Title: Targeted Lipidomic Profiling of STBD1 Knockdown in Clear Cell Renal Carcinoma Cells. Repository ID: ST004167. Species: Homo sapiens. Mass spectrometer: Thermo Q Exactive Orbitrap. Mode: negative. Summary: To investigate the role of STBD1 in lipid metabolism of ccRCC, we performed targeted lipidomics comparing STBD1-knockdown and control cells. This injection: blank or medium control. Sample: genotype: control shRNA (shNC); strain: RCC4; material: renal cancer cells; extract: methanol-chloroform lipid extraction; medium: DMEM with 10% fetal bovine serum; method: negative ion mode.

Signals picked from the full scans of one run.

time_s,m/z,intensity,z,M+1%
502,210.9491,3.9e4,-,-
502,836.5017,3.2e4,-,-
502,510.8813,2.7e4,-,-
502,1110.4645,2.6e4,-,-
503,850.4843,8.3e4,1,51
503,716.5235,7.8e4,-,-
503,783.5899,6.7e4,-,-
503,1323.2211,5.8e4,-,-
503,962.5353,5.5e4,-,-
503,970.4795,5.0e4,-,-
503,974.4888,4.3e4,-,-
503,1116.4825,3.7e4,-,-
505,243.1599,5.2e4,-,-
507,213.1128,4.3e4,-,-
508,873.5516,9.5e4,-,-
508,836.5813,7.3e4,-,-
508,857.5142,6.9e4,-,-
508,988.5513,4.9e4,-,-
508,924.4990,4.2e4,-,-
508,238.9314,3.6e4,-,-
508,222.8777,1.9e4,-,-
510,452.9229,1.1e5,-,-
510,313.2386,8.6e4,-,-
510,742.5405,6.1e4,-,-
510,883.4936,5.6e4,-,-
510,255.2328,5.0e4,-,-
510,926.5132,4.7e4,-,-
510,238.8913,4.1e4,-,-
510,473.3065,3.4e4,-,-
510,308.9161,3.2e4,-,-
510,1000.5070,3.2e4,-,-
511,786.5700,8.6e4,-,-
511,814.5002,5.9e4,-,-
511,782.5894,5.2e4,-,-
511,844.4880,4.5e4,-,-
511,243.1963,2.6e4,-,-
511,294.9529,2.0e4,-,-
513,875.5265,6.9e4,-,-
513,306.9193,5.6e4,-,-
513,442.8941,4.9e4,-,-
513,310.9311,4.8e4,-,-
513,928.5056,4.4e4,-,-
513,947.5260,4.0e4,-,-
513,943.5124,3.8e4,-,-
513,295.2279,2.8e4,-,-
513,493.2419,2.8e4,-,-
513,862.5175,2.4e4,-,-
515,739.5522,1.0e5,-,-
515,792.5312,8.5e4,1,71
515,834.5645,8.0e4,1,52
515,807.5400,7.1e4,-,-
515,1021.5314,6.2e4,-,-
515,1089.5173,3.7e4,-,-
515,824.5432,3.2e4,-,-
515,255.1600,2.0e4,-,-
516,1006.5224,1.0e5,1,65
516,229.8739,5.9e4,-,-
516,764.5474,4.2e4,-,-
516,1074.5103,4.0e4,-,-
516,854.5199,2.7e4,-,-
516,233.1028,2.4e4,-,-
518,749.5342,1.0e5,-,-
518,808.5107,7.6e4,1,46
518,756.4795,6.2e4,-,-
518,790.5002,4.5e4,1,70
518,514.8931,4.4e4,-,-
518,374.9064,4.1e4,-,-
518,696.4975,3.9e4,-,-
518,1268.5248,3.8e4,-,-
518,824.4693,3.3e4,-,-
518,312.2051,2.6e4,-,-
518,985.5284,2.4e4,-,-
518,930.5053,1.7e4,-,-
520,1091.5283,8.1e4,1,43
520,911.5662,6.9e4,-,-
520,945.5257,5.5e4,-,-
520,876.4986,4.8e4,1,59
520,225.8968,3.8e4,-,-
520,1159.5123,3.6e4,-,-
520,932.5165,3.6e4,-,-
520,996.4931,3.3e4,-,-
520,211.0973,3.1e4,-,-
520,239.1286,2.1e4,-,-
520,1064.4801,2.0e4,-,-
520,231.9171,1.8e4,-,-
520,269.1551,1.7e4,-,-
520,770.5354,1.4e4,-,-
521,806.4958,7.7e4,1,46
521,770.5790,6.9e4,-,-
521,1076.6379,6.2e4,1,53
521,760.5499,4.4e4,-,-
521,917.5383,3.7e4,-,-
521,396.8911,3.7e4,-,-
521,874.4837,3.3e4,-,-
521,201.0763,3.1e4,-,-
521,217.8651,2.9e4,-,-
521,1100.5243,2.9e4,-,-
521,279.8565,2.7e4,-,-
521,394.8909,2.6e4,-,-
521,255.8220,2.5e4,-,-
